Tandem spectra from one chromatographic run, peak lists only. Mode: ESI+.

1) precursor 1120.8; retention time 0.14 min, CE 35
mz,intensity
1102.4,100
665.8,53
666.5,53
1044.4,42
1084.6,26
893.3,16
1101.2,13
892.4,10
1045.3,9
665.0,8
1088.6,8
1094.7,6
486.2,5
607.1,5
608.3,4
889.9,4
1012.0,4
1103.0,4

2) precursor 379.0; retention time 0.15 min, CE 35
mz,intensity
310.0,100
312.0,25
311.1,13

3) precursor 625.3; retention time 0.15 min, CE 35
mz,intensity
607.4,100
413.3,56
608.3,37
395.4,18
593.4,13
414.3,11
411.4,10
381.4,9
594.4,8
195.0,6
324.2,4
354.2,3
448.2,3
396.3,3
412.2,3
450.4,3
382.3,3

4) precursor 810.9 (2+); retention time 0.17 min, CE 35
mz,intensity
737.1,100
736.4,92
679.9,64
680.6,61
1164.6,37
788.1,30
722.6,29
666.6,23
1165.6,19
1065.6,18
665.8,18
1221.6,17
793.2,14
794.0,12
727.7,11
681.5,11
1222.6,11
738.1,10

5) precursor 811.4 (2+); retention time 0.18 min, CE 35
mz,intensity
736.6,100
680.1,52
737.6,20
788.2,18
666.1,18
1164.6,18
722.7,14
1165.5,12
1221.6,9
680.9,9
1065.6,7
793.3,7
994.5,6
1222.6,5
1066.6,5
727.7,4
1166.7,4
681.6,4

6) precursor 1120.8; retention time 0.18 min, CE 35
mz,intensity
1102.6,100
666.3,52
1084.6,41
1044.7,32
1101.7,29
665.3,28
647.4,15
892.7,14
893.3,13
667.5,10
1043.8,10
1103.6,8
607.3,6
648.1,5
1093.9,5
965.1,4
1088.5,4
971.6,4

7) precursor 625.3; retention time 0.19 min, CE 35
mz,intensity
607.3,100
413.3,60
608.4,39
395.2,17
414.3,13
411.3,10
593.3,10
381.3,8
396.4,7
195.2,6
594.4,5
609.4,4
591.2,4
324.3,4
294.4,3

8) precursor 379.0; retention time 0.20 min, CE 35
mz,intensity
310.0,100
312.0,26
311.1,14

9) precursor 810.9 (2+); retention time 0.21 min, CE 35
mz,intensity
736.6,100
679.8,33
680.4,25
737.6,19
1164.6,17
722.6,13
788.1,13
681.1,11
1165.7,11
665.9,11
666.7,9
1065.5,8
1221.6,7
1222.7,6
793.4,5
789.0,5
1066.5,5
727.7,4

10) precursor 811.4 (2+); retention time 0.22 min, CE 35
mz,intensity
736.6,100
680.1,55
737.6,23
1164.5,18
788.1,17
681.1,14
1165.5,13
723.0,12
666.6,10
665.9,8
722.4,8
1065.5,8
793.2,7
1221.7,7
727.8,7
1222.6,6
1066.6,4
994.4,4

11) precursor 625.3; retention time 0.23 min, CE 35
mz,intensity
607.4,100
413.3,63
608.4,38
395.3,20
593.3,18
414.3,8
195.2,7
381.2,7
396.4,5
411.2,4
594.4,4

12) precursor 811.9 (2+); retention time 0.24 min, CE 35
mz,intensity
736.3,100
737.0,86
679.9,68
680.5,62
788.2,37
1164.6,34
737.6,24
1165.6,21
722.4,19
723.1,19
665.9,19
666.5,17
1065.5,17
793.2,13
794.1,11
789.2,10
1066.6,9
1221.6,9

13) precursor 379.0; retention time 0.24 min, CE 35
mz,intensity
310.0,100
312.0,29
311.0,13

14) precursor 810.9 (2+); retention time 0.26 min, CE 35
mz,intensity
736.6,100
680.1,53
1164.6,18
1165.6,14
737.6,13
666.1,13
1065.5,10
787.9,10
681.0,9
722.4,8
723.2,8
793.1,8
1221.6,7
1222.7,6
788.6,6
667.1,5
1066.6,5
994.6,5

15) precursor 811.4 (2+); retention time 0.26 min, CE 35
mz,intensity
736.6,100
680.1,53
788.2,25
737.5,23
1164.6,17
722.7,16
666.2,13
681.1,13
1165.6,12
793.3,9
1221.5,9
1222.6,7
1065.5,6
727.9,6
1066.5,5
789.0,4
794.0,3
994.5,3

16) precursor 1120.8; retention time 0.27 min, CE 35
mz,intensity
1102.5,100
1044.5,56
666.4,43
1084.6,29
665.4,25
1101.6,20
893.3,15
1093.8,11
667.4,10
1085.6,8
894.7,8
1103.4,6
1045.5,6
1094.8,5
1077.9,4
647.5,4
1043.6,4
835.5,4

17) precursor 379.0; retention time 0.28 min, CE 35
mz,intensity
310.0,100
312.1,29
311.1,15

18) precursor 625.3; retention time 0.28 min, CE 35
mz,intensity
607.3,100
413.2,48
608.3,40
593.3,18
395.4,16
381.2,11
414.4,11
448.4,7
411.4,6
195.1,6
396.4,5
594.3,5
363.3,4
354.3,3
294.3,3

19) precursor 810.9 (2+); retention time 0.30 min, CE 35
mz,intensity
736.7,100
680.1,52
1164.6,18
737.6,18
722.7,17
681.1,15
1165.6,12
665.9,11
788.0,8
788.7,8
666.7,8
1221.7,8
1222.7,7
793.2,7
1065.6,6
727.6,6
1066.6,5
1166.6,5

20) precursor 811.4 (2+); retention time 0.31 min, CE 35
mz,intensity
737.1,100
736.4,88
680.6,55
679.9,54
1164.6,32
788.1,30
722.6,25
1165.7,20
666.6,18
1221.6,15
1065.5,13
665.8,13
793.6,11
738.1,9
1222.7,8
994.5,8
681.6,7
792.9,7

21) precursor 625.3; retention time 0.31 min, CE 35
mz,intensity
607.3,100
413.3,70
608.4,29
395.3,14
414.3,10
593.3,10
411.3,9
396.2,8
594.4,6
195.0,6
381.3,6
609.3,4

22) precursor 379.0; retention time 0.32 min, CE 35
mz,intensity
310.0,100
312.0,23
311.1,14

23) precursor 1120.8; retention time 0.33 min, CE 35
mz,intensity
1102.5,100
665.4,33
666.4,30
1101.5,24
1044.7,22
1084.8,21
893.0,15
570.9,8
1084.2,8
1045.8,5
667.3,5
1093.8,3
1043.8,3

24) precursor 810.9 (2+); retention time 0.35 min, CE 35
mz,intensity
736.7,100
680.1,60
1164.6,20
788.1,19
737.6,19
666.2,18
722.7,17
681.0,14
1165.7,12
1221.6,9
1065.6,8
1222.6,7
994.5,6
728.2,5
794.1,5
1066.7,5
1166.7,4
788.9,4

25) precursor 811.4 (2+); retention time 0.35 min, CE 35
mz,intensity
736.6,100
680.6,34
679.9,32
737.5,25
788.1,16
722.6,15
1164.7,13
665.8,10
1165.6,10
666.6,9
793.2,8
1065.4,8
1222.6,6
994.5,6
1221.5,5
789.0,4
1066.5,4
727.8,4

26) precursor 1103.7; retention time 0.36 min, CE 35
mz,intensity
665.3,100
1043.4,34
666.4,31
647.4,30
1083.7,21
892.5,19
667.5,16
485.3,14
486.3,13
1044.5,12
1084.7,12
607.4,9
893.5,9
1045.4,7
632.4,7
504.3,7
648.4,7
608.3,6

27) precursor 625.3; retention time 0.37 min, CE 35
mz,intensity
607.4,100
413.2,46
608.4,31
593.4,13
395.4,10
414.2,9
381.2,8
411.4,5
195.1,4
322.3,4
396.3,3
450.3,3

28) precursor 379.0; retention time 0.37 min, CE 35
mz,intensity
310.0,100
312.1,26
311.1,15
309.3,12

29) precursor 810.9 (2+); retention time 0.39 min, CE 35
mz,intensity
736.7,100
680.1,65
737.6,22
666.1,19
1164.7,19
788.3,15
722.7,13
1165.6,11
1065.5,10
793.6,10
681.1,9
1221.6,7
994.5,5
1222.6,5
728.3,5
1066.7,5
727.5,5
789.0,4

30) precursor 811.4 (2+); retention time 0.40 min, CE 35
mz,intensity
736.6,100
680.2,58
737.6,22
788.2,16
1164.6,14
722.6,14
1165.5,13
666.2,10
681.2,10
793.3,8
1065.5,8
1221.6,7
1222.6,6
727.7,6
1066.6,5
1166.7,4
794.2,4
994.5,3

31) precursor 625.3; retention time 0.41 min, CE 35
mz,intensity
607.4,100
413.3,52
608.3,31
395.3,21
593.3,17
414.2,12
381.4,9
594.4,5
195.1,5
396.4,5
411.4,4
450.4,4
609.3,4

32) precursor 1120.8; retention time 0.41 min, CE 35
mz,intensity
1102.6,100
666.5,54
1044.5,40
665.3,37
1084.6,34
1101.4,33
1043.6,17
1103.5,16
893.4,12
996.7,10
892.6,9
667.4,6
1045.5,6
1010.6,5
860.4,4
1093.5,4
830.4,4
607.2,3

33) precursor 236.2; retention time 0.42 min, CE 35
mz,intensity
86.1,100
87.1,6

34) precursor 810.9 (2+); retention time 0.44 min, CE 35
mz,intensity
736.6,100
680.1,65
1164.6,21
737.6,19
722.4,12
665.9,11
666.5,11
787.9,11
788.6,10
681.1,10
723.2,10
1165.6,9
1065.5,8
1221.6,8
1222.6,6
793.2,6
994.4,5
1066.6,4

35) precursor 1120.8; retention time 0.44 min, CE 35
mz,intensity
1102.7,100
1044.5,46
666.3,40
665.3,34
1084.6,23
1101.7,22
893.5,17
648.3,13
892.2,13
1043.6,8
1045.6,8
1103.6,6
746.3,4
570.6,4
1016.3,3
486.4,3
1094.9,3
667.5,3

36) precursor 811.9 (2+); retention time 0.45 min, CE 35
mz,intensity
736.7,100
680.1,50
737.6,22
1164.5,18
666.2,15
722.7,13
681.1,13
787.9,11
1165.6,10
788.7,8
1221.6,7
1065.5,7
793.2,7
727.8,6
794.1,6
1066.6,5
1222.6,5
728.6,4

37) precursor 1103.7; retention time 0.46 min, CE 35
mz,intensity
665.3,100
666.4,36
1043.5,30
1083.6,28
647.3,28
892.2,27
1084.7,20
1044.4,19
485.4,18
339.4,13
486.4,12
607.4,12
648.3,12
1045.6,9
667.4,9
834.3,8
859.3,8
504.4,7

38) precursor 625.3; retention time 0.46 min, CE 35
mz,intensity
607.3,100
413.3,62
608.3,33
593.4,12
395.3,12
414.4,10
381.2,10
195.1,6
411.3,6
396.5,4
448.3,4
609.3,4

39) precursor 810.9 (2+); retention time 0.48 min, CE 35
mz,intensity
736.6,100
679.8,32
680.5,24
737.6,21
722.7,19
1164.6,19
788.2,17
666.1,16
681.1,11
1165.6,10
1065.6,10
1221.7,9
793.2,6
727.8,5
1222.6,5
1066.6,4
994.4,4
308.2,4

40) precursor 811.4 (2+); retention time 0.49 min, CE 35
mz,intensity
736.7,100
680.1,48
737.6,18
1164.6,16
681.1,15
666.1,14
722.7,14
787.9,12
1165.6,10
788.7,10
793.2,9
1221.6,8
1065.6,7
727.9,7
1222.7,5
794.2,5
994.4,4
723.6,3

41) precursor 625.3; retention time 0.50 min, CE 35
mz,intensity
607.3,100
413.2,49
608.3,35
395.3,17
593.3,15
414.2,12
381.2,9
411.3,6
396.4,5
594.3,4
321.9,4
412.6,4
195.0,3

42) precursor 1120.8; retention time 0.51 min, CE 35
mz,intensity
1102.4,100
666.3,40
665.4,32
1044.7,28
1084.6,15
1101.1,11
1044.1,8
892.4,7
893.3,7
599.6,6
667.3,6
647.4,5
894.6,5
1010.6,4
835.4,4
571.2,4
648.3,4
1078.5,4

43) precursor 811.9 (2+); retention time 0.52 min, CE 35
mz,intensity
736.7,100
680.6,31
679.9,30
737.6,23
1164.6,17
788.2,16
722.6,14
1165.6,12
666.6,10
1065.6,10
665.9,9
1221.6,6
793.7,6
792.9,5
1222.6,5
1166.7,5
727.8,4
1066.6,4

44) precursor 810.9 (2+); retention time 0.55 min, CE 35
mz,intensity
737.1,100
680.1,95
736.4,94
1164.6,34
666.2,32
788.1,26
722.7,25
1165.6,18
681.1,17
1221.6,13
1065.5,12
1222.6,11
793.7,10
728.5,8
727.7,8
1066.6,8
789.1,8
994.5,8

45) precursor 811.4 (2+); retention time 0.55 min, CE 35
mz,intensity
736.7,100
680.1,62
737.7,19
1164.6,17
722.7,16
666.1,15
788.1,13
1165.6,11
681.1,11
1221.6,8
1065.5,7
994.5,6
1222.6,6
728.7,5
727.7,5
794.3,5
1166.6,4
788.9,4

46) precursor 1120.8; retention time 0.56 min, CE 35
mz,intensity
1102.5,100
666.3,51
1044.4,42
665.3,26
1084.6,25
1101.5,17
570.8,12
1043.4,11
893.4,8
1085.6,7
1103.5,6
810.5,5
1093.6,4
798.2,4
485.2,4
1023.6,4
1045.1,4
1083.7,4

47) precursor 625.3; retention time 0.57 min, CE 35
mz,intensity
607.3,100
413.4,56
608.4,26
593.3,20
395.3,15
381.3,12
411.4,7
414.3,6
609.2,4
594.4,4

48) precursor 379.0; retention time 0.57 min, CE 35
mz,intensity
310.0,100
312.1,29
311.0,14

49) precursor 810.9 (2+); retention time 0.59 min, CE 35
mz,intensity
737.1,100
680.1,88
736.3,83
1164.5,30
666.1,28
788.1,25
681.0,21
722.6,20
1165.6,16
1065.5,14
1221.6,12
1222.6,11
793.1,9
1066.6,8
789.3,7
723.5,7
994.6,7
738.1,7

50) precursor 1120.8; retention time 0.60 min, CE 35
mz,intensity
1102.6,100
665.3,57
666.4,52
1044.5,50
1101.8,27
1084.5,26
1011.3,13
1045.4,12
892.7,11
1101.0,8
486.7,7
667.4,7
1085.6,5
893.4,5
859.6,3
648.2,3
633.5,3
485.4,3

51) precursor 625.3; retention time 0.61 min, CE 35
mz,intensity
607.3,100
413.3,56
608.3,27
395.4,20
593.4,13
414.3,10
381.2,9
411.4,7
396.4,5
412.4,4
448.3,4
363.3,3
195.1,3
594.4,3

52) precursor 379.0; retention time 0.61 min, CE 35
mz,intensity
310.0,100
312.0,28
311.0,14

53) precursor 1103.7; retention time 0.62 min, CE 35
mz,intensity
665.3,100
666.3,39
1043.5,29
1044.5,20
1083.6,19
647.4,19
1084.7,14
486.4,11
667.4,11
648.5,10
485.4,10
892.4,10
1045.5,8
607.4,8
391.4,6
893.4,5
1085.6,5
339.3,5

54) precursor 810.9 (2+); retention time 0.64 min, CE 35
mz,intensity
736.6,100
680.6,36
679.9,33
737.6,19
666.2,19
722.7,15
1164.6,15
1165.6,12
788.6,12
1221.7,10
1065.6,8
788.0,8
1222.6,6
793.4,5
1066.6,5
667.1,4
1166.6,4
994.5,4

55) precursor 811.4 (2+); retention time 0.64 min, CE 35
mz,intensity
736.7,100
679.8,34
680.6,31
1164.6,20
737.6,18
666.1,17
722.7,13
788.6,13
1165.5,12
787.8,8
1221.7,8
1065.6,8
793.3,8
1222.6,6
794.1,6
1066.6,5
723.6,4
994.5,4

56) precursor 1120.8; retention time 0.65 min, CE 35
mz,intensity
1102.6,100
1044.5,49
665.5,45
666.4,43
1101.6,23
1084.8,11
893.6,10
648.2,9
1045.6,9
892.6,7
860.3,7
1008.8,5
1043.1,5
541.4,5
536.5,5
486.1,4
894.4,4
1021.3,4

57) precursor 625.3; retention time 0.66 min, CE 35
mz,intensity
607.3,100
413.3,61
608.4,42
395.2,24
593.4,17
411.4,8
414.3,7
594.5,5
396.3,5
195.1,5
381.4,5
609.4,4
354.3,4
448.3,3

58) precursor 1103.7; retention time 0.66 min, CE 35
mz,intensity
665.3,100
666.4,41
1043.5,32
647.3,29
1083.7,23
1044.6,23
892.4,18
648.3,16
1084.7,13
485.4,13
893.5,10
1085.7,10
486.4,10
834.2,9
608.4,9
1045.4,8
891.4,8
607.4,7

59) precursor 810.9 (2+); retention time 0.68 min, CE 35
mz,intensity
736.6,100
680.1,70
1164.6,21
737.7,19
666.1,18
722.7,18
788.1,17
681.0,14
1221.6,12
1065.5,10
1165.7,9
727.8,7
1066.5,6
1222.6,6
793.3,6
994.4,5
794.1,5
723.5,4

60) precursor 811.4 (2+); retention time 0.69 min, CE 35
mz,intensity
737.1,100
736.3,97
679.9,54
680.6,48
1164.6,33
788.2,31
722.7,22
666.2,22
1165.6,19
793.2,13
1221.8,13
1065.5,12
738.1,10
1066.6,10
1222.7,9
681.6,8
789.1,7
727.6,7

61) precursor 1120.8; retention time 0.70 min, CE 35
mz,intensity
1102.5,100
1044.5,39
666.5,38
665.4,21
1101.5,21
893.0,15
1084.7,13
667.4,9
893.6,7
1103.6,7
1043.3,6
486.7,5
873.6,5
1083.7,4
598.6,3
487.4,3
894.7,3
536.5,3

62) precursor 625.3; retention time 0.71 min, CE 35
mz,intensity
607.3,100
413.2,56
608.4,32
395.4,17
593.2,12
414.2,11
381.3,8
594.3,7
411.3,6
609.4,6
195.1,5
354.4,4
448.2,3
396.3,3

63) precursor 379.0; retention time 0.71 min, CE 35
mz,intensity
310.0,100
312.0,28
311.0,14

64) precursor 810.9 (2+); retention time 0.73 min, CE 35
mz,intensity
736.6,100
680.1,56
737.6,23
788.2,19
1164.6,18
666.1,16
722.7,16
681.0,12
1221.7,11
1165.7,11
1065.6,10
727.7,8
1066.6,7
793.2,6
1222.8,6
723.6,5
789.1,4
994.6,4

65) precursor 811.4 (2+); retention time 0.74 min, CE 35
mz,intensity
736.6,100
680.6,33
679.9,32
737.6,26
1164.7,19
788.2,16
1165.6,14
665.9,12
723.2,9
1065.5,9
1221.6,9
722.5,8
666.6,8
793.7,7
789.2,6
727.7,6
1222.6,5
1166.6,5

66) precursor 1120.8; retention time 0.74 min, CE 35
mz,intensity
1102.6,100
666.4,52
665.5,34
1044.7,30
1084.7,22
893.3,13
892.3,11
570.4,10
1043.7,10
1101.3,8
1103.7,6
860.4,5
648.4,5
667.6,5
1045.6,4
647.6,4
1077.8,4
486.5,4

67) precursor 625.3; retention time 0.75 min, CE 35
mz,intensity
607.4,100
413.3,45
608.4,29
395.3,19
414.4,14
593.4,9
594.3,6
381.1,6
396.3,6
195.1,5
411.3,5
382.3,4
336.5,3
575.4,3

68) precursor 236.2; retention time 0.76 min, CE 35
mz,intensity
86.1,100
87.2,6

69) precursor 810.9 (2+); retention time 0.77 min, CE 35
mz,intensity
736.6,100
680.1,50
737.6,19
1164.6,16
666.1,16
788.2,16
1165.6,11
1221.7,10
722.5,8
681.0,8
1065.5,7
723.2,7
727.7,6
1222.7,5
994.4,5
793.6,5
1066.6,4
667.1,4

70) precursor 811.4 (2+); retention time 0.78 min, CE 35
mz,intensity
736.7,100
680.1,60
737.6,26
1164.6,22
788.2,19
666.6,14
681.1,12
1165.6,12
723.2,9
722.4,9
665.9,9
793.4,9
1222.6,9
1065.5,7
1221.7,7
1166.7,6
1066.7,6
727.7,5

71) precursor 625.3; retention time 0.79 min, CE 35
mz,intensity
607.3,100
413.2,47
608.4,33
414.4,17
395.4,15
593.3,9
381.2,8
411.4,6
448.4,4
396.2,4
322.3,4
195.2,3
363.3,3

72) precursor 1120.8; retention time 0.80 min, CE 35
mz,intensity
1102.3,100
1044.5,44
1084.7,34
665.3,22
666.4,20
893.4,19
648.3,9
571.1,9
860.0,8
649.6,7
667.6,7
647.1,6
1094.1,5
1103.4,5
485.2,4
1010.6,3
486.3,3
894.6,3

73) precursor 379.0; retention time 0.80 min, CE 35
mz,intensity
310.0,100
312.0,28
311.1,16

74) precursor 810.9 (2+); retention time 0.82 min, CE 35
mz,intensity
680.1,100
736.4,92
737.1,88
1164.6,33
666.1,26
788.5,23
1165.7,19
681.0,18
787.8,17
722.6,16
1221.5,15
723.3,12
1065.5,12
667.0,10
1166.6,10
738.0,9
1222.5,8
994.4,8

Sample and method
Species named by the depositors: Glycine max
Instrument: LTQ-FT (Thermo Fisher Scientific)
Sample: organism: Glycine max; tissue: green seed; cultivar: Kamogawashichiri
Data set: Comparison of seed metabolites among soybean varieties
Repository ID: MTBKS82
